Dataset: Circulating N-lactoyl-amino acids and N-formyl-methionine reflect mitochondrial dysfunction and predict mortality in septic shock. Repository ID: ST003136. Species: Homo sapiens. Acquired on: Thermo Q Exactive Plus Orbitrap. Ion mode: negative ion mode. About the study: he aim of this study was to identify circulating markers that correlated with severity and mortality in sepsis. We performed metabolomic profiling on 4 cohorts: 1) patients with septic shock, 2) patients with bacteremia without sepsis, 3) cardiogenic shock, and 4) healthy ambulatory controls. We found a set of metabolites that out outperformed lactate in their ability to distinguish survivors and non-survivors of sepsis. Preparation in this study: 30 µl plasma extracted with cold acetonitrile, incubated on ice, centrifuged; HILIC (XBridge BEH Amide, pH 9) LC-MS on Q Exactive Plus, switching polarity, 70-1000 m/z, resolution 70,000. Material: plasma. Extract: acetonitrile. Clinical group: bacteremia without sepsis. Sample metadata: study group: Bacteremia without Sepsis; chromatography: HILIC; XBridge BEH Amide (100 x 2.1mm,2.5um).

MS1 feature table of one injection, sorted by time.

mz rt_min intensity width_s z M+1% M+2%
534.251 2.51 2.2e5 12 1 33 -
153.019 2.51 1.7e5 18 - - -
98.967 2.51 1.1e5 8 - - -
205.070 2.51 1.1e5 27 - - -
263.044 2.51 9.5e4 13 - - -
187.024 2.51 6.8e4 10 - - -
196.038 2.51 5.1e4 11 - - -
122.968 2.51 4.6e4 23 - - -
153.056 2.51 4.4e4 22 - - -
256.059 2.51 4.3e4 10 - - -
145.051 2.53 4.8e5 9 - - -
175.985 2.53 4.8e5 9 - - -
256.629 2.53 3.4e5 9 2 37 -
452.278 2.53 2.9e5 22 1 29 -
217.968 2.53 2.3e5 9 - - -
85.066 2.53 1.2e5 14 - - -
224.056 2.53 1.2e5 10 - - -
469.227 2.53 1.1e5 10 - - -
219.965 2.53 7.7e4 8 - - -
341.170 2.53 7.6e4 8 - - -
182.989 2.53 7.3e4 11 - - -
119.050 2.53 6.6e4 10 - - -
155.035 2.53 5.6e4 13 - - -
108.022 2.53 5.6e4 13 - - -
185.046 2.53 5.0e4 15 - - -
287.088 2.53 4.8e4 10 - - -
227.129 2.53 4.7e4 10 - - -
159.009 2.53 4.4e4 10 - - -
141.056 2.53 4.3e4 15 - - -
177.980 2.53 3.8e4 9 - - -
450.263 2.53 3.6e4 10 - - -
247.082 2.53 3.6e4 9 - - -
265.041 2.53 3.0e4 6 - - -
165.056 2.55 8.7e5 9 1 11 -
113.024 2.55 8.0e5 8 - - -
236.093 2.55 7.4e5 9 1 14 -
254.623 2.55 6.1e5 9 2 24 -
129.056 2.55 5.5e5 16 1 6 -
258.044 2.55 4.3e5 10 1 12 -
328.162 2.55 3.6e5 9 2 41 -
99.007 2.55 3.3e5 13 - - -
195.066 2.55 2.5e5 10 - - -
173.957 2.55 2.0e5 9 - - -
319.191 2.55 2.0e5 9 1 18 -
95.980 2.55 1.9e5 10 - - -
227.067 2.55 1.7e5 9 - - -
232.980 2.55 1.7e5 8 - - -
125.024 2.55 1.5e5 35 - - -
147.030 2.55 1.5e5 15 - - -
175.098 2.55 1.4e5 9 - - -
287.612 2.55 1.4e5 8 - - -
157.050 2.55 1.3e5 13 - - -
174.955 2.55 1.3e5 10 - - -
213.086 2.55 1.2e5 9 - - -
254.961 2.55 1.2e5 9 - - -
343.140 2.55 1.2e5 19 - - -
349.167 2.55 1.2e5 11 2 43 -
143.071 2.55 1.0e5 19 - - -
220.945 2.55 1.0e5 10 - - -
202.054 2.55 1.0e5 10 - - -
97.030 2.55 9.6e4 11 - - -
143.083 2.55 9.3e4 6 - - -
100.988 2.55 9.1e4 15 - - -
195.114 2.55 8.5e4 10 - - -
156.955 2.55 8.3e4 11 - - -
284.268 2.55 8.2e4 11 - - -
102.020 2.55 7.2e4 21 - - -
319.140 2.55 7.0e4 11 - - -
203.129 2.55 6.9e4 19 - - -
156.001 2.55 6.6e4 20 - - -
228.932 2.55 6.6e4 19 - - -
187.061 2.55 6.3e4 16 - - -
186.114 2.55 6.2e4 11 - - -
123.045 2.55 6.1e4 16 - - -
199.007 2.55 6.1e4 14 - - -
223.020 2.55 6.0e4 9 - - -
120.017 2.55 6.0e4 11 - - -
268.029 2.55 5.5e4 10 - - -
169.087 2.55 5.5e4 16 - - -
163.040 2.55 5.3e4 13 - - -
128.072 2.55 5.3e4 11 - - -
600.229 2.55 5.1e4 14 - - -
126.056 2.55 5.0e4 8 - - -
128.010 2.55 4.5e4 18 - - -
163.043 2.55 4.4e4 17 - - -
180.067 2.55 4.3e4 14 - - -
139.007 2.55 4.1e4 10 - - -
172.062 2.55 4.1e4 6 - - -
283.119 2.55 4.1e4 14 - - -
328.985 2.55 4.1e4 34 - - -
198.992 2.55 3.9e4 10 - - -
184.000 2.55 3.9e4 9 - - -
125.899 2.55 3.9e4 35 - - -
121.066 2.55 3.8e4 6 - - -
156.998 2.55 3.7e4 22 - - -
109.029 2.55 3.7e4 33 - - -
164.072 2.55 3.6e4 10 - - -
269.140 2.55 3.4e4 6 - - -
241.217 2.55 3.2e4 83 - - -
112.015 2.55 3.1e4 6 - - -
209.046 2.58 6.2e5 11 1 14 -
218.031 2.58 5.2e5 15 - - -
183.030 2.58 5.0e5 10 1 8 -
76.970 2.58 4.9e5 10 - - -
170.082 2.58 4.4e5 11 1 10 -
202.109 2.58 3.9e5 11 1 10 -
176.984 2.58 3.4e5 9 - - -
196.994 2.58 3.3e5 10 - - -
103.015 2.58 3.2e5 8 - - -
401.245 2.58 2.6e5 11 1 27 -
154.947 2.58 2.5e5 10 - - -
230.049 2.58 2.4e5 11 - - -
181.009 2.58 2.4e5 10 - - -
204.971 2.58 2.3e5 11 - - -
117.929 2.58 2.2e5 18 - - -
293.176 2.58 2.0e5 20 1 15 -
265.108 2.58 2.0e5 10 - - -
471.242 2.58 1.9e5 10 1 25 -
134.973 2.58 1.6e5 11 - - -
289.617 2.58 1.6e5 10 2 33 -
88.004 2.58 1.6e5 10 - - -
166.051 2.58 1.5e5 13 - - -
285.207 2.58 1.5e5 11 - - -
172.098 2.58 1.5e5 11 - - -
246.981 2.58 1.4e5 10 - - -
158.950 2.58 1.3e5 10 - - -
181.087 2.58 1.3e5 10 - - -
199.098 2.58 1.3e5 14 - - -
96.978 2.58 1.2e5 11 - - -
389.091 2.58 1.2e5 7 - - -
115.944 2.58 1.1e5 10 - - -
530.310 2.58 1.1e5 15 1 35 -
164.978 2.58 1.1e5 11 - - -
193.050 2.58 1.1e5 10 - - -
265.144 2.58 1.0e5 11 - - -
100.986 2.58 9.9e4 26 - - -
198.966 2.58 9.5e4 9 - - -
166.984 2.58 9.3e4 11 - - -
208.062 2.58 9.2e4 15 - - -
161.056 2.58 8.9e4 15 - - -
262.620 2.58 8.8e4 11 3 55 -
230.103 2.58 8.3e4 8 - - -
253.615 2.58 8.3e4 11 - - -
232.925 2.58 8.1e4 5 - - -
295.112 2.58 8.1e4 9 - - -
185.082 2.58 8.0e4 10 - - -
171.066 2.58 7.7e4 20 - - -
144.996 2.58 7.5e4 11 - - -
283.191 2.58 7.4e4 10 - - -
341.124 2.58 7.0e4 11 - - -
197.093 2.58 6.6e4 10 - - -
286.916 2.58 6.3e4 7 - - -
187.055 2.58 6.3e4 12 - - -
286.974 2.58 5.7e4 15 - - -
227.093 2.58 5.5e4 10 - - -
101.007 2.58 4.8e4 11 - - -
122.023 2.58 4.3e4 12 - - -
238.078 2.58 4.2e4 7 - - -
473.145 2.58 4.2e4 19 - - -
144.067 2.58 4.2e4 38 - - -
317.124 2.58 4.2e4 19 - - -
297.171 2.58 4.1e4 17 - - -
96.985 2.58 4.0e4 6 - - -
179.035 2.58 3.9e4 18 - - -
259.028 2.58 3.3e4 9 - - -
190.051 2.58 3.2e4 10 - - -
775.679 2.58 3.2e4 20 - - -
596.260 2.58 3.0e4 10 - - -
446.291 2.60 4.7e5 13 1 26 -
514.284 2.60 4.3e5 16 1 32 -
189.113 2.60 4.1e5 12 1 12 -
127.999 2.60 4.0e5 15 - - -
152.071 2.60 1.8e5 14 - - -
253.108 2.60 1.6e5 13 - - -
470.289 2.60 1.4e5 20 1 33 -
315.136 2.60 1.4e5 10 2 53 -
106.059 2.60 1.2e5 11 - - -
179.071 2.60 1.1e5 9 - - -
114.934 2.60 1.0e5 16 - - -
511.218 2.60 9.9e4 21 - - -
270.942 2.60 9.9e4 19 - - -
180.034 2.60 9.6e4 14 - - -
331.176 2.60 9.3e4 15 - - -
204.913 2.60 8.5e4 10 - - -
200.986 2.60 7.9e4 11 - - -
161.082 2.60 7.8e4 19 - - -
159.066 2.60 7.8e4 14 - - -
138.020 2.60 7.4e4 15 - - -
201.113 2.60 7.3e4 13 - - -
187.098 2.60 6.7e4 18 - - -
237.061 2.60 6.6e4 24 - - -
89.043 2.60 6.6e4 16 - - -
186.077 2.60 6.3e4 13 - - -
79.957 2.60 6.2e4 12 - - -
112.999 2.60 5.7e4 13 - - -
162.960 2.60 5.5e4 21 - - -
158.046 2.60 5.3e4 21 - - -
180.952 2.60 5.2e4 10 - - -
201.077 2.60 5.1e4 16 - - -
214.145 2.60 4.9e4 9 - - -
168.067 2.60 4.3e4 29 - - -
239.092 2.60 4.2e4 9 - - -
552.292 2.60 3.7e4 17 - - -
140.986 2.60 3.1e4 38 - - -
192.067 2.62 4.3e5 14 1 12 -
114.936 2.62 2.6e5 53 - - -
112.004 2.62 2.0e5 11 - - -
367.103 2.62 1.6e5 15 - - -
173.082 2.62 1.4e5 14 - - -
188.939 2.62 1.3e5 14 - - -
245.093 2.62 9.5e4 14 - - -
254.011 2.62 7.9e4 12 - - -
154.062 2.62 7.7e4 17 - - -
275.104 2.62 7.3e4 16 - - -
117.051 2.62 7.3e4 4 - - -
116.063 2.62 5.2e4 18 - - -
164.035 2.62 4.8e4 14 - - -
142.996 2.62 4.6e4 19 - - -
114.056 2.62 4.5e4 16 - - -
281.051 2.62 4.3e4 9 - - -
131.035 2.64 3.9e5 19 - - -
92.023 2.64 1.7e5 21 - - -
136.052 2.64 1.5e5 19 - - -
143.035 2.64 1.3e5 16 - - -
117.050 2.64 8.5e4 16 - - -
154.051 2.64 7.6e4 16 - - -
214.955 2.64 5.8e4 16 - - -
114.028 2.64 5.0e4 27 - - -
113.061 2.64 4.8e4 46 - - -
122.025 2.64 4.5e4 31 - - -
206.968 2.64 4.5e4 17 - - -
94.030 2.64 4.1e4 16 - - -
121.033 2.64 3.8e4 25 - - -
127.015 2.64 3.7e4 6 - - -
135.030 2.64 3.5e4 13 - - -
140.035 2.64 3.1e4 23 - - -
86.568 2.64 3.0e4 14 - - -
118.041 2.66 3.4e5 19 1 12 -
190.994 2.66 1.9e5 30 - - -
164.002 2.66 7.0e4 19 - - -
108.030 2.66 3.5e4 10 - - -
137.036 2.68 2.1e5 12 - - -
148.983 2.68 1.1e5 30 - - -
105.019 2.68 1.0e5 14 - - -
183.061 2.68 8.3e4 20 - - -
194.004 2.68 5.6e4 29 - - -
558.305 2.68 4.5e4 23 - - -
204.978 2.68 4.4e4 7 - - -
186.934 2.68 4.4e4 7 - - -
268.067 2.68 3.7e4 19 - - -
213.017 2.70 9.1e5 12 1 7 35
219.037 2.70 3.8e5 12 - - -
96.970 2.70 2.6e5 12 - - -
198.071 2.70 1.7e5 12 - - -
194.906 2.70 6.9e4 36 - - -
210.044 2.70 6.9e4 14 - - -
166.027 2.70 6.5e4 19 - - -
89.991 2.70 5.9e4 23 - - -
216.033 2.70 5.6e4 10 - - -
228.028 2.70 5.5e4 20 - - -
87.021 2.70 4.9e4 17 - - -
210.932 2.70 3.5e4 10 - - -
200.017 2.72 5.5e5 21 1 6 -
87.006 2.72 3.5e5 8 - - -
140.047 2.72 1.9e5 11 - - -
87.036 2.72 1.9e5 9 - - -
117.051 2.72 1.8e5 15 - - -
86.982 2.72 1.8e5 5 - - -
86.970 2.72 1.4e5 30 - - -
197.032 2.72 1.3e5 17 - - -
221.035 2.72 1.1e5 12 - - -
221.999 2.72 1.1e5 23 - - -
208.935 2.72 9.0e4 19 - - -
307.005 2.72 7.4e4 21 - - -
349.242 2.72 6.2e4 20 - - -
271.077 2.72 5.6e4 17 - - -
234.963 2.72 5.1e4 17 - - -
99.926 2.72 4.1e4 29 - - -
151.993 2.72 3.5e4 15 - - -
209.068 2.74 5.4e5 14 1 11 -
125.036 2.74 3.1e5 11 - - -
127.001 2.74 2.8e5 33 - - -
87.000 2.74 7.5e4 5 - - -
484.284 2.74 4.9e4 28 - - -
233.104 2.74 4.1e4 8 - - -
117.041 2.74 3.3e4 6 - - -
103.957 2.74 3.3e4 26 - - -
257.078 2.76 6.9e5 12 1 11 -
227.087 2.76 2.4e5 15 - - -
165.092 2.76 1.8e5 25 - - -
221.067 2.76 1.3e5 17 - - -
203.042 2.76 1.2e5 10 - - -
265.057 2.76 9.9e4 22 - - -
203.027 2.76 8.5e4 21 - - -
310.015 2.76 6.4e4 19 - - -
570.342 2.76 6.4e4 30 - - -
90.047 2.76 5.6e4 23 - - -
511.302 2.76 5.3e4 11 - - -
155.108 2.76 4.8e4 24 - - -
117.063 2.76 4.3e4 19 - - -
260.064 2.76 3.9e4 12 - - -
117.070 2.76 3.6e4 18 - - -
90.024 2.76 3.5e4 12 - - -
180.926 2.76 3.3e4 9 - - -
73.030 2.78 5.3e5 9 - - -
169.012 2.78 4.6e5 29 - - -
167.066 2.78 2.4e5 12 - - -
218.989 2.78 1.9e5 24 - - -
172.022 2.78 1.4e5 29 - - -
144.967 2.78 1.2e5 24 - - -
212.981 2.78 1.1e5 19 - - -
317.099 2.78 8.6e4 11 - - -
349.202 2.78 7.9e4 21 - - -
117.098 2.78 7.3e4 10 - - -
205.039 2.78 6.0e4 8 - - -
199.038 2.78 5.6e4 11 - - -
215.990 2.78 5.4e4 19 - - -
211.056 2.78 4.8e4 6 - - -
170.991 2.78 4.3e4 24 - - -
147.977 2.78 4.1e4 25 - - -
157.051 2.78 4.0e4 23 - - -
281.089 2.78 3.2e4 20 - - -
143.108 2.80 5.9e5 17 1 10 -
128.035 2.80 3.5e5 25 1 9 -
320.074 2.80 3.2e5 10 - - -
117.060 2.80 1.8e5 23 - - -
86.981 2.80 1.6e5 10 - - -
87.036 2.80 1.6e5 5 - - -
244.028 2.80 7.8e4 11 - - -
151.997 2.80 6.4e4 30 - - -
125.900 2.80 6.3e4 44 - - -
184.098 2.80 6.3e4 21 - - -
300.040 2.80 5.9e4 26 - - -
171.986 2.80 5.4e4 18 - - -
99.045 2.80 4.8e4 40 - - -
166.949 2.80 3.4e4 23 - - -
313.025 2.80 3.2e4 11 - - -
348.104 2.80 3.1e4 9 - - -
117.059 2.83 1.6e5 23 - - -
345.094 2.83 1.0e5 12 - - -
497.178 2.83 7.1e4 6 - - -
155.071 2.83 5.9e4 39 - - -
255.082 2.83 5.9e4 10 - - -
251.077 2.83 4.1e4 11 - - -
245.231 2.83 3.3e4 16 - - -
301.067 2.83 3.2e4 16 - - -
436.136 2.85 1.7e5 7 1 28 -
163.061 2.85 5.9e4 12 - - -
196.048 2.85 5.5e4 12 - - -
101.981 2.85 4.3e4 20 - - -
262.078 2.85 4.2e4 18 - - -
279.010 2.85 3.1e4 16 - - -
349.090 2.87 1.2e5 11 - - -
178.042 2.87 1.1e5 6 - - -
343.077 2.87 8.4e4 20 - - -
506.265 2.87 7.0e4 23 - - -
371.073 2.87 6.8e4 11 - - -
119.068 2.87 6.1e4 21 - - -
291.059 2.87 6.0e4 14 - - -
281.124 2.87 4.4e4 11 - - -
104.026 2.87 3.6e4 34 - - -
142.975 2.87 3.5e4 7 - - -
102.010 2.87 3.4e4 27 - - -
108.046 2.87 3.4e4 24 - - -
462.115 2.87 3.3e4 14 - - -
288.049 2.89 1.4e5 14 1 16 -
198.010 2.89 6.7e4 20 - - -
238.007 2.89 6.7e4 19 - - -
262.033 2.89 5.6e4 16 - - -
357.110 2.89 4.1e4 14 - - -
440.133 2.89 4.0e4 15 - - -
310.031 2.89 3.5e4 14 - - -
352.101 2.89 3.2e4 9 - - -
73.030 2.91 5.2e5 6 - - -
87.045 2.91 4.1e5 28 - - -
227.054 2.91 1.0e5 19 - - -
379.091 2.91 8.4e4 16 - - -
130.011 2.91 7.9e4 28 - - -
319.033 2.91 7.9e4 21 - - -
117.099 2.91 7.2e4 13 - - -
179.048 2.91 7.1e4 14 - - -
321.096 2.91 6.6e4 20 - - -
230.064 2.91 4.0e4 16 - - -
257.992 2.91 3.5e4 16 - - -
133.051 2.93 3.8e5 24 1 7 6
99.009 2.93 3.5e5 29 1 6 -
200.033 2.93 3.3e5 18 - - -
261.074 2.93 2.8e5 20 - - -
263.029 2.93 2.3e5 19 1 11 -
84.009 2.93 1.7e5 66 - - -
117.052 2.93 1.5e5 13 - - -
71.050 2.93 9.1e4 30 - - -
239.083 2.93 6.1e4 19 - - -
217.089 2.93 4.6e4 10 - - -
324.070 2.93 4.5e4 16 - - -
229.002 2.93 3.6e4 21 - - -
285.092 2.95 3.0e4 8 - - -
87.013 2.97 1.5e5 24 - - -
167.035 2.97 1.4e5 26 - - -
260.054 2.97 9.5e4 19 - - -
